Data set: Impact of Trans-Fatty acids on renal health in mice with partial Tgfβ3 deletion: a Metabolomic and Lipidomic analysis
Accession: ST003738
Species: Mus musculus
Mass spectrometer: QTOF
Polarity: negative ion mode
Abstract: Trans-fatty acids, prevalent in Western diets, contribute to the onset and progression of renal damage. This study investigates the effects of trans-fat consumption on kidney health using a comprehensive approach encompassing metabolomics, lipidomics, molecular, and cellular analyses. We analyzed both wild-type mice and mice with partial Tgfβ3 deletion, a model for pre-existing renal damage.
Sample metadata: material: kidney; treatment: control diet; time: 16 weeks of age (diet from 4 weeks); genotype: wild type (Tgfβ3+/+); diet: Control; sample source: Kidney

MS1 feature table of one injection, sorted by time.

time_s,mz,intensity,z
190,365.237,2.7e3,-
190,221.973,1.3e3,-
191,715.368,1.7e3,-
192,610.373,2.9e3,-
192,180.917,1.6e3,-
192,706.426,1.2e3,-
193,729.383,3.6e3,1
194,474.192,3.2e3,1
194,690.398,1.6e3,-
194,551.086,1.4e3,-
195,730.386,1.5e3,-
195,580.362,1.4e3,-
195,445.239,1.3e3,-
195,438.297,1.2e3,-
196,221.970,1.3e3,-
198,554.347,1.4e3,-
200,221.947,1.9e3,-
200,618.342,1.5e3,1
201,692.411,1.1e3,-
202,207.977,1.2e3,-
203,409.264,1.1e3,-
204,578.346,3.1e3,1
204,577.086,2.1e3,-
204,389.194,1.3e3,-
205,399.148,1.4e3,-
205,415.193,1.1e3,-
206,466.331,1.4e3,-
207,349.127,1.2e3,-
208,592.362,1.8e3,-
210,806.216,1.8e3,1
210,606.377,1.1e3,-
212,210.950,3.6e3,-
212,182.955,1.2e3,-
213,652.383,3.3e3,1
215,628.365,1.3e3,-
215,236.951,1.3e3,-
216,594.342,3.9e3,1
218,638.368,1.2e3,1
219,471.255,2.5e3,-
219,640.352,1.7e3,-
